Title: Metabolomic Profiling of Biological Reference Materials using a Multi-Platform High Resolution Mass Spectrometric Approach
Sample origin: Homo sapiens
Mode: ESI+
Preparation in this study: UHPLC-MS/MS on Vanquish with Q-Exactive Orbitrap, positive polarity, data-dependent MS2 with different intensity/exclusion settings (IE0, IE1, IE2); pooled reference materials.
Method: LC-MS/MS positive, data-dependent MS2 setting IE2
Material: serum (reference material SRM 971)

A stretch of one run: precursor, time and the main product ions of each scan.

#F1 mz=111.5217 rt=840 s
57.935, 3
70.065, 4
70.942, 4
78.999, 3
88.004, 92
88.952, 4
89.002, 58
97.009, 100
98.007, 75
106.015, 13
107.012, 10
109.027, 6

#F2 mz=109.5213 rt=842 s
72.937, 3
77.999, 6
86.006, 4
87.004, 100
96.009, 23

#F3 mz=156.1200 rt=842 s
72.937, 19
73.938, 6
77.042, 10
87.062, 4
90.947, 14
91.948, 5
93.037, 10
105.073, 100
113.964, 25
114.966, 22
123.083, 6
131.974, 18
132.977, 17
133.104, 38

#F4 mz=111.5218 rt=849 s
69.070, 5
70.065, 3
70.942, 5
78.999, 4
88.004, 72
89.002, 51
97.009, 100
98.007, 67
106.015, 10
107.012, 6
109.028, 9

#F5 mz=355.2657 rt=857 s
57.070, 45
161.059, 8
201.091, 10
217.122, 25
243.101, 62
253.158, 7
257.154, 26
271.167, 8
281.153, 20
299.164, 100
309.221, 16
313.215, 8
337.215, 21
355.267, 65

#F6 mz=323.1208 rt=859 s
61.899, 3
62.982, 100
92.078, 4
92.083, 4
200.123, 4
210.997, 15
251.300, 4
276.019, 4
323.122, 80

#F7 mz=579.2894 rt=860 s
104.107, 39
105.110, 7
171.005, 5
184.074, 5
189.016, 10
297.185, 5
301.140, 100
343.093, 5
457.858, 6
500.069, 5

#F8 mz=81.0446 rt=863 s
53.039, 27
54.034, 56
61.929, 12
79.054, 100
81.045, 54

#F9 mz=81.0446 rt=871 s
52.999, 19
54.034, 87
55.899, 23
79.054, 100
81.045, 74

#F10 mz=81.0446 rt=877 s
53.039, 5
54.034, 100
79.054, 14
81.045, 47

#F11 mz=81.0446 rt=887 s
53.039, 28
54.034, 92
79.054, 100
81.045, 81

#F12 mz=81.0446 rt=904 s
53.039, 27
54.034, 100
79.054, 75

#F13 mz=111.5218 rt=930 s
57.935, 4
70.065, 6
78.999, 4
88.004, 85
89.002, 64
97.009, 100
98.007, 76
106.015, 15
107.012, 8
109.028, 8

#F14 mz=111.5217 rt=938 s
57.935, 6
88.004, 96
89.002, 65
97.009, 100
98.007, 79
106.015, 12
107.012, 9
109.028, 6

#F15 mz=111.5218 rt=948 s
57.935, 4
70.065, 6
88.004, 76
89.002, 58
97.009, 100
98.007, 63
106.015, 10
107.012, 10
109.028, 5

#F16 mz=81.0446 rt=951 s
54.034, 100
79.054, 15
81.045, 48

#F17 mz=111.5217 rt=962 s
57.935, 4
88.004, 76
89.002, 56
97.009, 100
98.007, 76
106.015, 11
107.012, 12
109.028, 7

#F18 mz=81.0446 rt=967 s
53.039, 4
54.034, 100
79.054, 9
81.045, 54

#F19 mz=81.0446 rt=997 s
54.034, 100
79.054, 4
81.045, 39

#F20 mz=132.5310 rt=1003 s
79.996, 4
86.096, 7
88.004, 9
89.002, 81
97.009, 8
98.007, 100
100.014, 3
107.012, 15
110.025, 6
115.964, 4
117.959, 19
118.967, 9
119.030, 5

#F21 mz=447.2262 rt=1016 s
184.073, 13
189.016, 3
299.125, 4
301.140, 13
411.250, 100
447.226, 3

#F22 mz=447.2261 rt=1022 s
149.023, 7
171.005, 4
184.074, 11
189.016, 5
299.125, 5
301.140, 28
411.250, 100
447.227, 18

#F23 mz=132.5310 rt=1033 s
86.096, 3
88.004, 7
89.002, 71
97.009, 10
98.007, 100
101.011, 3
107.012, 12
110.025, 6
117.959, 21
118.967, 6
119.031, 4

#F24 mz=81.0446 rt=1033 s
54.034, 100
79.054, 5
81.045, 43

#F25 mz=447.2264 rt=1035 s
149.023, 4
171.006, 5
184.073, 30
189.015, 7
301.141, 45
308.049, 4
407.922, 3
411.250, 100
447.227, 10

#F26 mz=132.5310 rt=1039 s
79.996, 4
86.096, 4
88.004, 7
89.002, 76
97.009, 12
98.007, 100
101.011, 4
107.013, 11
110.025, 5
117.959, 16
118.967, 9
119.031, 4

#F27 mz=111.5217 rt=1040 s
88.004, 92
89.002, 62
97.009, 100
98.007, 76
106.015, 13
107.012, 7
109.027, 5

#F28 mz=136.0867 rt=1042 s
136.021, 100
136.062, 12
136.086, 11
136.112, 19

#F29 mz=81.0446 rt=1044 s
53.039, 28
54.034, 100
54.969, 16
79.054, 45
81.045, 92

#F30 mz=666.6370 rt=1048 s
184.073, 63
311.294, 100
666.637, 38

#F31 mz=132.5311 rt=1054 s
79.996, 4
88.004, 9
89.002, 80
97.010, 12
98.007, 100
100.014, 3
107.013, 12
110.025, 6
112.018, 4
117.959, 16
118.967, 5

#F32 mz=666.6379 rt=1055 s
184.073, 77
311.294, 100
666.638, 34

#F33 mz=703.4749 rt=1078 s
122.889, 2
184.073, 24
185.076, 6
186.077, 2
218.909, 2
302.059, 2
319.224, 2
335.221, 3
391.208, 39
447.233, 5
629.475, 2
658.687, 2
701.616, 2
703.469, 100

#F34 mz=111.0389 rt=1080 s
87.004, 8
88.004, 48
97.009, 100

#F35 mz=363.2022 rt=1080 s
90.977, 100
158.964, 73
226.951, 19

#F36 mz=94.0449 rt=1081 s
62.024, 3
71.029, 100
80.034, 49
92.052, 9

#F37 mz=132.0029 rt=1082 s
62.929, 10
78.998, 5
88.004, 94
89.002, 62
97.009, 100
98.007, 62
106.015, 9
107.012, 6
109.027, 7
115.964, 23
116.972, 7
117.959, 12
121.966, 9
122.019, 7

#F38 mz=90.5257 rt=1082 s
50.015, 10
56.965, 48
57.935, 51
72.081, 19
72.937, 11
73.938, 5
74.937, 10
75.945, 6
84.946, 13
87.004, 17
88.004, 100

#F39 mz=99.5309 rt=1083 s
56.942, 6
56.965, 4
57.935, 33
57.943, 6
71.049, 4
72.937, 8
88.004, 78
90.067, 4
92.083, 4
97.009, 100

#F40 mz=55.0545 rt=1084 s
53.002, 17
53.039, 32
55.054, 100

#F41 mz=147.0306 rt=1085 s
64.927, 6
97.007, 3
122.019, 3
123.964, 39
124.015, 100
128.951, 10
142.025, 15
147.031, 5

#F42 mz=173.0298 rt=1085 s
90.903, 12
99.003, 7
113.963, 3
122.019, 38
125.961, 3
128.951, 5
131.930, 19
132.003, 13
146.961, 4
148.977, 6
149.940, 59
149.979, 7
150.014, 100
167.951, 5

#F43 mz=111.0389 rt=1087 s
87.004, 22
88.004, 72
96.009, 6
97.009, 100
106.015, 16
109.027, 5

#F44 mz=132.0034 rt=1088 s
72.937, 100
86.096, 5
88.004, 29
89.002, 17
90.903, 32
90.948, 68
97.009, 33
98.007, 19
99.003, 20
108.914, 5
108.958, 16
113.964, 59
115.964, 7
122.019, 43

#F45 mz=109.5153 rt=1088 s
77.999, 6
86.006, 4
87.004, 100
96.009, 14

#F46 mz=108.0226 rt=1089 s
68.943, 4
81.045, 16
85.007, 100
88.004, 4
94.012, 29
106.030, 6

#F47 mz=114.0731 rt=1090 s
72.937, 100
90.948, 40
108.958, 6

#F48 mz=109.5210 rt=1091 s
72.937, 3
77.998, 4
86.006, 3
87.004, 100
96.009, 28

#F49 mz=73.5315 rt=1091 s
53.039, 4
55.055, 100
56.058, 6
59.521, 9
68.526, 6
71.029, 5

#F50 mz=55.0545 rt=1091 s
51.023, 2
53.003, 17
53.039, 37
55.054, 100

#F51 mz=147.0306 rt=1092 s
55.935, 5
64.927, 4
88.968, 4
97.007, 4
122.019, 5
123.964, 27
124.015, 100
128.951, 20
142.025, 16
147.031, 5

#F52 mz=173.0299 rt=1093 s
90.903, 22
99.003, 4
108.913, 5
113.964, 6
122.019, 34
125.961, 3
131.930, 37
131.974, 5
132.003, 13
148.977, 8
149.940, 100
149.979, 11
150.014, 90
167.951, 7

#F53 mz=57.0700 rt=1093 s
53.002, 100

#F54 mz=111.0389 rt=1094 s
78.999, 4
87.004, 21
88.004, 85
96.009, 5
97.009, 100
106.015, 11
109.027, 6

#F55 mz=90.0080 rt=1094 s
55.935, 11
56.965, 36
57.935, 3
71.929, 6
72.081, 22
72.937, 41
77.999, 3
87.004, 100
88.004, 9

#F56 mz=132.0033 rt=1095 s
72.937, 100
86.096, 4
88.004, 8
89.002, 5
90.903, 14
90.948, 65
97.009, 12
98.007, 6
99.003, 14
108.958, 18
113.963, 60
122.019, 26

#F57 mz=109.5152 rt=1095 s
77.998, 6
86.006, 4
87.004, 100
96.009, 18

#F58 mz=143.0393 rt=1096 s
72.937, 10
73.938, 8
78.997, 5
79.018, 5
88.023, 5
90.948, 6
97.007, 22
102.013, 5
113.963, 5
114.965, 13
118.967, 11
119.968, 12
120.023, 100
132.976, 8

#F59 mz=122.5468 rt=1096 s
56.965, 18
58.998, 6
72.937, 9
77.008, 5
79.018, 35
82.014, 13
88.023, 36
90.948, 5
95.049, 4
97.007, 3
97.028, 5
100.024, 100
105.033, 3
118.035, 53

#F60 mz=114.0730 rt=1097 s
72.937, 100
90.948, 35
108.958, 5

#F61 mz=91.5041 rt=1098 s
50.015, 5
52.018, 100
56.965, 5
59.930, 5
65.026, 9
65.039, 5
66.021, 3
72.937, 7
77.013, 4
89.002, 11

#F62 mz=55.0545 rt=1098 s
51.023, 3
53.003, 19
53.039, 38
55.054, 100

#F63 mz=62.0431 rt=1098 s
50.893, 4
54.615, 4
59.521, 11
62.043, 100

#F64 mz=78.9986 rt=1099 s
50.015, 4
52.031, 18
53.002, 100
53.998, 4
55.018, 33
56.965, 46
64.018, 3
67.510, 9
71.013, 4
76.515, 10

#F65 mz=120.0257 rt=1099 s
61.928, 7
78.930, 57
78.997, 9
92.049, 9
96.941, 43
97.007, 76
102.013, 5
114.952, 11
114.970, 8
120.024, 100

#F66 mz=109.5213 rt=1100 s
72.937, 3
77.999, 3
86.006, 3
87.004, 100
96.009, 29

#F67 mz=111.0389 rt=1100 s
87.004, 25
88.004, 86
96.009, 4
97.009, 100
106.015, 12
109.028, 6

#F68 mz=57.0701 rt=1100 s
53.002, 100

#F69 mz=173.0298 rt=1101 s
90.903, 21
99.003, 5
108.914, 4
113.963, 7
122.019, 33
125.961, 6
131.930, 39
131.974, 5
132.003, 13
148.977, 12
149.940, 100
149.979, 17
150.014, 91
167.951, 9

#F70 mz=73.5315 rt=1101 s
53.039, 4
55.054, 100
56.058, 5
59.521, 7
68.526, 5
71.029, 5

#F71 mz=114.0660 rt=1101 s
72.937, 100
90.948, 38
108.958, 5

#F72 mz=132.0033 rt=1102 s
72.937, 100
86.096, 4
88.004, 4
90.903, 13
90.948, 63
97.009, 5
98.007, 3
99.003, 10
108.958, 17
113.964, 58
122.019, 20

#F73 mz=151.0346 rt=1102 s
68.943, 30
68.963, 15
86.973, 12
100.024, 41
105.003, 19
109.989, 12
110.009, 12
118.035, 19
118.943, 16
125.961, 12
128.019, 100
130.966, 17
146.029, 32
148.977, 36

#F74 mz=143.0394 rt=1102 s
56.942, 3
72.937, 8
73.938, 5
78.997, 4
88.023, 5
90.948, 5
97.008, 22
113.964, 4
114.966, 8
118.967, 5
119.968, 6
120.023, 100
125.023, 3
132.977, 7

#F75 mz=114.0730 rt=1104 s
72.937, 100
90.948, 38
108.958, 6

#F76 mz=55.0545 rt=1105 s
51.023, 2
53.003, 18
53.039, 39
55.054, 100

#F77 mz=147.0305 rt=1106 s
55.935, 10
64.927, 4
88.968, 8
97.007, 4
122.019, 3
123.964, 33
124.015, 100
128.951, 41
142.025, 14
147.031, 4

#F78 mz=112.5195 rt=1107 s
70.029, 9
70.942, 100
70.958, 34
71.929, 61
71.940, 74
72.937, 9
88.952, 68
88.968, 20
89.002, 22
89.951, 17
90.947, 7
98.007, 32
99.006, 8
106.963, 13

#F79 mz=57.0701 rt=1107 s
53.002, 100

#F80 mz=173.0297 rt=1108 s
90.903, 20
108.914, 5
113.964, 7
122.019, 26
125.961, 5
131.930, 36
131.967, 5
131.975, 5
132.003, 13
148.977, 14
149.940, 100
149.978, 16
150.014, 78
167.951, 7

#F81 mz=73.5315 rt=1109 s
53.039, 5
55.054, 100
56.058, 5
59.521, 7
68.526, 4
71.029, 5

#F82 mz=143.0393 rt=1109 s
72.937, 7
73.937, 4
78.997, 4
79.018, 15
88.023, 18
90.948, 5
97.007, 18
102.012, 4
113.964, 4
114.965, 7
118.967, 7
119.968, 5
120.023, 100
132.976, 5

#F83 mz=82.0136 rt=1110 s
53.002, 6
56.965, 100
58.998, 14
71.029, 91
77.008, 13
80.034, 42
80.057, 4

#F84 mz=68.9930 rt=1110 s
53.002, 100
55.935, 42
56.375, 24
65.233, 23

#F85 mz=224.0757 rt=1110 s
116.966, 30
139.982, 29
141.958, 10
142.982, 20
155.974, 21
156.982, 21
156.997, 78
159.013, 13
159.969, 20
177.956, 23
197.029, 24
199.044, 100
200.972, 49
201.060, 34

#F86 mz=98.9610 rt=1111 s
55.935, 4
56.965, 9
57.935, 7
57.943, 4
69.033, 5
71.049, 5
71.060, 4
72.937, 16
85.088, 3
87.004, 100
88.004, 31
90.948, 9
96.009, 28
97.009, 36

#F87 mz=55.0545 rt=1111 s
51.023, 2
53.002, 17
53.039, 37
55.054, 100

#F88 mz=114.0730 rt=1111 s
72.937, 100
90.948, 39
108.958, 6

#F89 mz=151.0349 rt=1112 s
68.943, 20
100.024, 35
105.003, 20
107.950, 5
110.009, 6
118.035, 16
118.943, 11
123.014, 5
123.080, 5
125.961, 10
128.019, 100
130.966, 17
146.029, 28
148.977, 48

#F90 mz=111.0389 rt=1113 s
56.965, 3
57.935, 3
69.934, 3
87.004, 11
88.004, 86
96.009, 3
97.009, 100
106.015, 11
109.028, 7

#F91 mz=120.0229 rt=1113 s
60.987, 4
61.928, 3
78.930, 25
78.997, 9
96.941, 22
97.007, 66
102.013, 6
103.054, 4
114.952, 4
114.971, 5
120.023, 100
